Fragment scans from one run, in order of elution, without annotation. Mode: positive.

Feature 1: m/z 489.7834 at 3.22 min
	116.072 12%
	173.129 29%
	201.117 12%
	203.103 8%
	226.120 16%
	229.153 59%
	326.207 100%
	327.210 26%
	340.161 25%
	453.246 16%

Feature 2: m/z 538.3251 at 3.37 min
	116.070 9%
	169.137 5%
	195.113 12%
	215.140 100%
	216.144 9%
	225.163 5%
	229.154 12%
	230.117 6%
	245.116 6%
	538.329 12%

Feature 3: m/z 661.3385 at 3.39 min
	183.151 69%
	211.144 62%
	217.128 49%
	229.152 100%
	244.131 44%
	245.118 65%
	326.208 32%
	360.192 40%
	659.333 48%
	661.344 71%

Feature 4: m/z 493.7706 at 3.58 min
	116.070 100%
	136.076 21%
	183.148 19%
	229.154 23%
	235.146 28%
	245.127 23%
	252.133 14%
	263.138 23%
	383.232 14%
	399.204 13%

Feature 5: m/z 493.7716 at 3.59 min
	116.071 100%
	171.150 11%
	183.151 12%
	217.134 17%
	229.153 32%
	235.146 22%
	245.129 21%
	263.136 26%
	365.225 17%
	383.225 19%

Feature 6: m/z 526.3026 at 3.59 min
	116.073 16%
	215.138 41%
	227.158 20%
	229.155 43%
	235.142 11%
	312.174 22%
	395.229 21%
	523.287 14%
	524.295 20%
	526.302 100%

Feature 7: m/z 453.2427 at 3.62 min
	120.080 30%
	166.084 100%
	211.180 23%
	215.139 34%
	217.137 28%
	227.099 33%
	229.154 70%
	239.176 22%
	245.127 29%
	265.150 21%

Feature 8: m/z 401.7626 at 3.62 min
	116.074 50%
	178.107 20%
	183.148 20%
	229.102 17%
	229.152 100%
	234.125 18%
	251.151 33%
	344.173 17%
	362.187 20%
	400.185 24%

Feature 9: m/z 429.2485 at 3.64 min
	158.085 15%
	174.060 21%
	202.050 10%
	229.153 100%
	230.160 15%
	296.100 10%
	298.179 31%
	299.111 56%
	316.166 11%
	429.250 60%

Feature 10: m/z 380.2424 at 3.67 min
	116.066 4%
	180.066 4%
	180.114 63%
	181.116 9%
	229.111 6%
	229.156 100%
	230.155 8%
	231.159 5%
	293.202 16%
	321.189 16%

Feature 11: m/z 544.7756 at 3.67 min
	101.073 12%
	116.070 100%
	211.105 33%
	229.156 70%
	230.161 19%
	233.130 17%
	261.123 25%
	325.153 12%
	376.181 13%
	454.200 16%

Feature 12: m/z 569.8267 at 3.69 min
	199.140 15%
	213.160 23%
	227.101 13%
	229.153 55%
	245.115 100%
	246.118 15%
	312.227 33%
	342.178 13%
	358.198 27%
	455.268 24%

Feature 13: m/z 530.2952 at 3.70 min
	116.071 27%
	183.147 11%
	185.162 14%
	211.141 12%
	215.141 65%
	229.152 100%
	244.128 12%
	245.116 12%
	283.105 16%
	530.293 37%

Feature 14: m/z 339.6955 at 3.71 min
	116.071 100%
	166.087 6%
	185.110 13%
	212.118 57%
	223.084 5%
	280.182 6%
	281.188 9%
	323.112 6%
	325.201 23%
	336.160 7%

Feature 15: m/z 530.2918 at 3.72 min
	155.080 9%
	205.102 10%
	215.139 35%
	223.109 8%
	229.155 100%
	230.153 11%
	244.128 9%
	245.116 9%
	325.189 11%
	530.300 38%

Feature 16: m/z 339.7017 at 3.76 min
	116.070 99%
	183.147 12%
	185.105 22%
	195.092 17%
	212.082 12%
	212.120 100%
	213.120 16%
	229.151 13%
	325.145 13%
	325.200 45%

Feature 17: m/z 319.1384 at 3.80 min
	163.054 7%
	188.057 3%
	193.058 4%
	218.119 5%
	231.120 18%
	249.146 4%
	277.128 30%
	278.143 5%
	317.280 5%
	319.137 100%

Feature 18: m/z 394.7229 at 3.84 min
	116.072 46%
	161.105 25%
	195.118 31%
	223.147 50%
	229.155 100%
	250.105 27%
	259.155 24%
	264.134 27%
	265.126 27%
	279.140 34%

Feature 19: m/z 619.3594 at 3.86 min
	185.167 36%
	199.105 39%
	213.159 48%
	227.097 28%
	229.158 56%
	230.113 25%
	312.228 63%
	342.180 28%
	344.180 100%
	583.332 32%

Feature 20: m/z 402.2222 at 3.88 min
	116.072 15%
	166.086 14%
	241.113 13%
	243.128 100%
	244.139 22%
	257.150 23%
	358.202 13%
	384.218 13%
	385.231 14%
	402.222 52%

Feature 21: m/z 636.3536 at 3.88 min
	166.082 100%
	227.103 43%
	229.153 41%
	245.127 51%
	265.154 66%
	326.169 35%
	342.172 61%
	455.261 35%
	491.247 84%
	583.320 53%

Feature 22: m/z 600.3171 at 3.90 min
	229.155 83%
	230.115 100%
	247.120 77%
	263.138 25%
	275.115 39%
	326.208 30%
	360.190 66%
	485.258 69%
	486.252 24%
	600.313 69%

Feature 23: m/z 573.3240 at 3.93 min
	199.145 17%
	211.145 35%
	215.141 30%
	227.102 28%
	229.152 100%
	230.156 23%
	244.130 23%
	253.135 17%
	326.189 16%
	344.174 65%

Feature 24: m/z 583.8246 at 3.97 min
	199.109 24%
	227.102 41%
	230.115 32%
	241.152 19%
	245.114 21%
	263.143 26%
	342.178 19%
	344.181 100%
	360.194 41%
	455.269 27%

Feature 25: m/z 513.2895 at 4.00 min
	116.071 62%
	199.139 38%
	213.129 31%
	227.119 51%
	229.156 85%
	244.138 27%
	245.113 100%
	255.111 67%
	261.164 24%
	342.177 36%

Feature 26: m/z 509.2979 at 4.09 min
	116.073 13%
	183.149 15%
	215.139 13%
	229.160 28%
	281.149 100%
	282.143 17%
	326.204 13%
	366.242 21%
	394.234 51%
	509.298 18%

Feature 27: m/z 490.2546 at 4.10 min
	214.119 5%
	229.096 3%
	229.155 100%
	230.118 3%
	230.158 9%
	233.189 3%
	234.107 4%
	279.140 4%
	359.168 14%
	490.256 18%

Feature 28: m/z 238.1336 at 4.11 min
	121.075 13%
	138.024 6%
	154.065 4%
	163.035 4%
	163.075 9%
	184.034 3%
	194.117 5%
	196.080 4%
	198.119 5%
	238.135 100%

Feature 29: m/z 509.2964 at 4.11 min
	116.071 50%
	229.126 15%
	229.154 73%
	245.118 14%
	281.149 100%
	282.133 12%
	282.157 24%
	326.222 14%
	394.234 75%
	395.233 21%

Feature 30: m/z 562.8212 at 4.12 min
	116.070 48%
	171.149 80%
	199.147 36%
	200.147 36%
	217.124 28%
	227.101 58%
	229.151 35%
	245.124 30%
	344.185 100%
	455.259 28%

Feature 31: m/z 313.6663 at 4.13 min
	116.070 94%
	160.050 7%
	178.042 7%
	178.060 9%
	188.043 21%
	206.053 14%
	273.095 9%
	273.136 100%
	274.135 18%
	301.129 43%

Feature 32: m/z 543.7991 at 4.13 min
	116.071 100%
	229.136 20%
	229.155 23%
	233.141 22%
	244.101 9%
	244.134 17%
	255.099 9%
	261.150 11%
	337.162 10%
	473.271 11%

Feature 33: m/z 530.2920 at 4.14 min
	112.091 16%
	120.077 19%
	155.085 21%
	229.150 100%
	230.152 25%
	255.105 17%
	264.138 15%
	431.198 16%
	527.245 14%
	530.289 30%

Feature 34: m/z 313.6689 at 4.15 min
	116.071 54%
	160.049 13%
	178.062 14%
	183.148 8%
	200.165 8%
	206.054 23%
	211.148 10%
	273.134 100%
	274.135 12%
	301.130 49%

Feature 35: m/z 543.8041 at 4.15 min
	116.071 100%
	183.148 13%
	207.113 20%
	211.142 33%
	215.137 24%
	229.157 31%
	264.147 14%
	290.132 12%
	296.107 14%
	326.211 17%

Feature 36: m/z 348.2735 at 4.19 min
	116.065 27%
	173.113 35%
	184.121 34%
	188.152 24%
	213.148 50%
	234.149 100%
	295.232 38%
	305.133 22%
	310.251 22%
	316.139 25%

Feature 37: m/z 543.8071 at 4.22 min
	116.071 100%
	117.074 16%
	215.140 11%
	229.153 90%
	233.139 37%
	234.146 11%
	245.126 13%
	255.117 21%
	261.134 24%
	392.167 14%

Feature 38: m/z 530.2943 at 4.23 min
	131.040 22%
	177.100 33%
	215.103 21%
	229.154 100%
	284.134 27%
	299.142 29%
	300.144 33%
	326.077 21%
	376.219 21%
	530.299 100%

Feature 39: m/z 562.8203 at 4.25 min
	118.088 42%
	171.152 48%
	193.099 54%
	199.148 56%
	221.099 67%
	226.122 34%
	229.155 97%
	230.117 91%
	245.126 30%
	344.182 100%

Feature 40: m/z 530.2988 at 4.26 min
	134.019 24%
	145.881 20%
	228.128 22%
	229.162 55%
	237.074 21%
	261.106 21%
	271.151 22%
	272.163 25%
	302.154 25%
	530.306 100%

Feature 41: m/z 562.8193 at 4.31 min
	116.073 48%
	118.072 30%
	118.086 39%
	199.143 37%
	229.158 46%
	245.113 50%
	342.174 26%
	342.195 32%
	344.186 100%
	346.210 29%

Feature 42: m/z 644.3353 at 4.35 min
	116.071 26%
	211.147 31%
	226.111 23%
	227.113 39%
	229.152 100%
	256.107 23%
	263.139 33%
	284.138 29%
	360.182 33%
	380.164 32%

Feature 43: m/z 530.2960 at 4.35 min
	200.072 59%
	215.140 24%
	229.155 100%
	230.160 14%
	271.139 21%
	272.149 10%
	299.140 60%
	300.137 31%
	357.168 9%
	530.295 53%

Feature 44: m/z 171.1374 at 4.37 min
	135.114 100%
	161.993 54%

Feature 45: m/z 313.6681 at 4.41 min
	86.093 13%
	116.071 100%
	117.075 9%
	183.148 8%
	188.049 7%
	205.073 6%
	206.058 15%
	231.124 16%
	273.132 53%
	301.122 29%

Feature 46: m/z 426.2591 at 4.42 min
	145.995 6%
	185.162 6%
	205.010 7%
	215.138 100%
	216.145 11%
	230.108 6%
	247.132 7%
	264.110 6%
	309.179 15%
	426.261 23%

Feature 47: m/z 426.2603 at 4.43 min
	116.070 25%
	215.142 100%
	216.137 10%
	229.157 17%
	309.181 52%
	338.238 9%
	408.243 10%
	410.251 10%
	424.079 10%
	426.263 40%

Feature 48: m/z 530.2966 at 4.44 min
	116.073 80%
	198.126 27%
	227.104 25%
	229.154 100%
	243.129 31%
	258.135 33%
	302.148 44%
	342.158 27%
	487.299 26%
	530.293 70%

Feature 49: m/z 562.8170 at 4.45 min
	199.113 42%
	199.144 36%
	227.102 46%
	229.156 80%
	245.116 33%
	265.125 33%
	344.189 100%
	463.749 29%
	472.249 68%
	560.250 30%

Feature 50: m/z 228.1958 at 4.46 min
	107.084 20%
	109.102 27%
	120.081 23%
	175.119 29%
	175.148 20%
	193.161 30%
	199.144 20%
	211.060 31%
	212.179 19%
	228.199 100%

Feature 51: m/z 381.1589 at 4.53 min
	105.035 50%
	154.086 10%
	162.053 8%
	171.114 8%
	173.112 9%
	185.165 15%
	231.125 13%
	262.141 10%
	274.140 11%
	381.155 100%

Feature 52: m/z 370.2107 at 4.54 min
	132.104 14%
	178.059 12%
	183.148 22%
	188.045 16%
	206.056 13%
	211.148 16%
	229.155 100%
	230.158 17%
	273.135 85%
	301.127 56%

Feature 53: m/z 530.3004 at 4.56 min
	187.141 32%
	226.119 36%
	229.154 92%
	255.118 37%
	273.134 28%
	312.185 27%
	352.140 29%
	376.234 34%
	389.687 29%
	530.294 100%

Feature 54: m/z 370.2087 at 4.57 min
	130.066 28%
	160.055 31%
	168.013 22%
	188.047 22%
	206.061 23%
	229.155 100%
	273.085 22%
	273.130 70%
	274.143 27%
	301.123 52%

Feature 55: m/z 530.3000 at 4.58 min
	86.099 24%
	229.156 100%
	256.169 25%
	283.105 27%
	284.127 25%
	301.108 40%
	382.070 26%
	395.689 25%
	432.158 33%
	525.288 29%

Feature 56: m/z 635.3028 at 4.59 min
	116.075 25%
	229.156 24%
	233.129 27%
	261.124 45%
	357.149 38%
	357.182 100%
	358.182 55%
	520.245 75%
	521.240 36%
	635.309 52%

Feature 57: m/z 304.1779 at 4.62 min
	113.029 11%
	113.057 100%
	114.065 19%
	116.070 12%
	205.065 4%
	219.126 8%
	230.122 4%
	247.957 3%
	270.124 5%
	285.069 5%

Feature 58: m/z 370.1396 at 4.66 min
	116.073 62%
	185.073 51%
	201.107 59%
	207.056 54%
	211.151 61%
	229.154 62%
	250.135 81%
	254.152 73%
	269.073 49%
	352.125 100%

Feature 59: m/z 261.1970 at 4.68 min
	113.055 87%
	123.097 82%
	149.074 67%
	165.162 100%
	169.159 88%
	202.107 95%
	203.156 97%
	204.147 67%
	219.121 68%
	248.117 73%

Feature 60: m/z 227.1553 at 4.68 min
	130.066 12%
	163.150 14%
	184.080 5%
	209.153 9%
	227.153 100%

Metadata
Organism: Staphylococcus hominis
Instrument: maXis
Preparation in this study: Cultures in Tryptic Soy Broth, freeze-thawed to lyse cells, supernatant cleaned with Phree phospholipid removal plate using methanol, dried, resuspended in methanol with internal standard; LC-MS/MS on maXis qTOF.
This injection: extract: methanol; material: bacterial culture supernatant extract; medium: Tryptic Soy Broth; setting: healthy human skin isolate
Data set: Staphylococcus healthy skin isolates
